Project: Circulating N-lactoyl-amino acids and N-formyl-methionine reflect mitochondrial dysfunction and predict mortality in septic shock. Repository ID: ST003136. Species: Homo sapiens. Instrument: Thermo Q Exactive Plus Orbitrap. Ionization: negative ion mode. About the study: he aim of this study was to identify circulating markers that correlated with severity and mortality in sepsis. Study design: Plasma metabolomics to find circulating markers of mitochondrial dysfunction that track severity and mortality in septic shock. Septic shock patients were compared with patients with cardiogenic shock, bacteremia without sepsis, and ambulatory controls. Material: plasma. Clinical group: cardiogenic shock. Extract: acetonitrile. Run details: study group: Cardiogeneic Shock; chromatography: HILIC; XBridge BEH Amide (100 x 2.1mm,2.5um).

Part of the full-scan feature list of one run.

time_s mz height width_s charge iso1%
114 133.051 5.0e4 10 - -
114 213.044 4.7e4 11 - -
114 167.837 3.7e4 9 - -
114 80.965 3.4e4 11 - -
114 197.118 3.4e4 12 - -
114 119.947 2.7e4 7 - -
114 120.057 2.7e4 17 - -
115 149.061 5.1e5 17 1 11
115 216.078 8.4e4 16 - -
115 115.035 7.1e4 7 - -
115 367.037 6.6e4 10 - -
115 213.017 4.0e4 10 - -
115 169.834 3.9e4 9 - -
115 199.018 3.3e4 9 - -
115 369.034 3.0e4 7 - -
115 130.051 2.7e4 16 - -
116 188.072 3.2e5 17 1 13
116 197.043 1.0e5 12 - -
116 538.352 5.0e4 12 - -
116 211.084 4.6e4 12 - -
116 136.863 4.1e4 11 - -
116 83.037 3.7e4 7 - -
116 131.035 3.1e4 22 - -
116 153.056 3.0e4 10 - -
116 152.029 2.9e4 10 - -
116 126.020 2.9e4 10 - -
116 166.984 2.5e4 11 - -
116 215.015 2.5e4 16 - -
116 464.314 2.5e4 9 - -
117 132.868 1.4e5 13 - -
117 160.040 1.2e5 12 - -
117 145.087 1.0e5 21 - -
117 183.066 8.3e4 15 - -
117 584.357 7.7e4 11 - -
117 582.341 6.6e4 18 - -
117 175.025 6.1e4 10 - -
117 604.327 3.9e4 11 - -
117 392.289 3.2e4 27 - -
117 196.994 3.0e4 10 - -
117 117.929 2.9e4 9 - -
117 204.052 2.5e4 10 - -
117 397.223 2.4e4 9 - -
118 116.929 2.0e5 13 - -
118 172.958 1.4e5 12 - -
118 301.016 6.5e4 11 - -
118 610.373 6.1e4 12 - -
118 367.151 5.7e4 23 - -
118 171.056 4.8e4 34 - -
118 136.991 4.6e4 19 - -
118 221.067 4.5e4 11 - -
118 227.129 3.6e4 9 - -
118 329.234 3.5e4 31 - -
118 155.033 3.4e4 9 - -
118 416.022 2.7e4 26 - -
118 175.098 2.7e4 7 - -
120 94.981 4.9e5 13 - -
120 361.065 3.4e5 17 1 12
120 80.917 2.5e5 4 - -
120 125.036 7.0e4 12 - -
120 132.997 5.7e4 17 - -
120 127.076 5.5e4 34 - -
120 186.077 4.6e4 18 - -
120 123.056 3.8e4 81 - -
120 96.970 3.7e4 11 - -
120 200.129 3.3e4 27 - -
120 157.014 2.7e4 10 - -
120 88.049 2.5e4 11 - -
121 173.045 8.1e4 11 - -
121 147.045 5.6e4 20 - -
121 204.124 5.1e4 8 - -
121 354.088 4.5e4 19 - -
121 163.051 3.3e4 10 - -
121 435.252 3.0e4 10 - -
121 201.113 2.9e4 36 - -
122 391.286 1.2e5 24 - -
122 410.987 6.1e4 5 - -
122 157.062 2.8e4 26 - -
123 150.004 3.3e5 17 - -
123 222.026 3.3e5 18 - -
123 233.067 6.6e4 12 - -
123 451.307 4.3e4 22 - -
123 299.685 3.4e4 14 - -
124 231.929 1.3e5 8 - -
124 229.931 1.2e5 6 - -
126 885.550 2.6e5 10 1 51
126 181.842 2.1e5 18 - -
126 222.765 1.9e5 18 - -
126 470.991 1.6e5 10 1 23
126 169.850 1.5e5 19 - -
126 270.928 1.2e5 16 - -
126 176.850 1.1e5 16 - -
126 303.950 6.2e4 13 - -
126 857.518 5.7e4 8 1 54
126 127.040 5.5e4 18 - -
126 171.848 4.1e4 20 - -
126 444.052 3.9e4 17 - -
126 304.680 3.8e4 12 - -
126 245.764 3.6e4 14 - -
126 241.768 3.5e4 13 - -
126 240.972 3.0e4 11 - -
126 168.999 2.7e4 11 - -
126 883.533 2.4e4 10 - -
127 201.078 4.1e5 13 1 11
127 162.841 4.1e5 11 - -
127 158.845 4.0e5 11 - -
127 218.896 2.8e5 11 - -
127 175.872 1.6e5 11 - -
127 447.078 1.3e5 11 - -
127 268.930 1.0e5 16 - -
127 228.954 9.3e4 11 - -
127 167.852 8.5e4 20 - -
127 377.011 8.0e4 13 - -
127 322.103 8.0e4 10 - -
127 529.181 7.9e4 13 - -
127 274.822 7.9e4 8 - -
127 324.100 7.9e4 10 - -
127 393.006 7.5e4 12 - -
127 468.994 7.4e4 10 - -
127 243.766 6.7e4 16 - -
127 301.952 6.3e4 12 - -
127 296.689 5.2e4 11 - -
127 298.686 5.2e4 11 - -
127 266.918 3.9e4 12 - -
127 661.168 3.7e4 7 - -
127 253.967 3.7e4 11 - -
127 663.164 3.7e4 11 - -
127 205.901 3.6e4 7 - -
127 859.533 3.5e4 7 - -
127 442.054 3.4e4 14 - -
127 320.983 3.2e4 7 - -
127 329.044 3.0e4 7 - -
127 346.015 2.9e4 7 - -
127 231.006 2.8e4 90 - -
127 147.066 2.7e4 14 - -
128 177.870 3.2e5 8 - -
128 598.252 3.2e5 13 1 27
128 115.004 2.1e5 12 - -
128 473.057 1.9e5 11 1 28
128 179.868 1.7e5 10 - -
128 604.281 1.6e5 13 1 29
128 393.131 1.6e5 19 1 23
128 449.075 1.5e5 10 1 19
128 216.898 1.4e5 11 - -
128 220.894 1.3e5 11 - -
128 391.177 1.1e5 20 1 22
128 602.284 1.1e5 14 1 51
128 361.082 9.1e4 10 - -
128 861.550 8.1e4 10 1 43
128 276.820 7.9e4 8 - -
128 678.157 7.4e4 13 - -
128 531.179 7.2e4 13 - -
128 391.008 6.9e4 13 - -
128 279.092 6.9e4 10 - -
128 200.797 6.6e4 11 - -
128 624.248 6.6e4 13 - -
128 331.130 6.4e4 27 - -
128 305.679 6.2e4 16 - -
128 417.053 6.0e4 14 - -
128 217.109 5.5e4 23 - -
128 477.149 5.4e4 10 - -
128 479.147 4.8e4 10 - -
128 411.158 4.7e4 10 - -
128 224.963 4.7e4 8 - -
128 300.684 4.7e4 6 - -
128 226.961 4.5e4 10 - -
128 250.766 4.3e4 17 - -
128 676.159 4.2e4 10 - -
128 255.965 3.9e4 11 - -
128 680.155 3.4e4 8 - -
128 176.905 3.2e4 13 - -
128 421.207 3.1e4 6 - -
128 371.007 3.1e4 8 - -
128 356.876 3.1e4 8 - -
128 245.004 3.0e4 8 - -
128 246.770 3.0e4 11 - -
128 286.740 2.5e4 13 - -
128 302.682 2.5e4 8 - -
128 464.314 2.4e4 10 - -
129 337.004 2.8e5 10 1 11
129 179.844 2.1e5 18 - -
129 600.268 1.7e5 13 1 27
129 198.799 1.2e5 12 - -
129 437.133 1.1e5 13 1 27
129 375.013 1.0e5 11 - -
129 226.956 8.8e4 10 - -
129 622.252 8.3e4 13 - -
129 181.928 6.0e4 13 - -
129 196.801 6.0e4 11 - -
129 833.519 5.6e4 8 1 50
129 415.054 5.0e4 16 - -
129 192.944 4.4e4 16 - -
129 835.534 4.3e4 10 - -
129 579.252 3.9e4 22 - -
129 409.160 3.4e4 10 - -
129 207.051 3.4e4 23 - -
129 327.046 3.3e4 6 - -
129 373.005 3.1e4 11 - -
129 580.204 2.7e4 7 - -
129 174.907 2.5e4 13 - -
130 224.763 1.3e5 17 - -
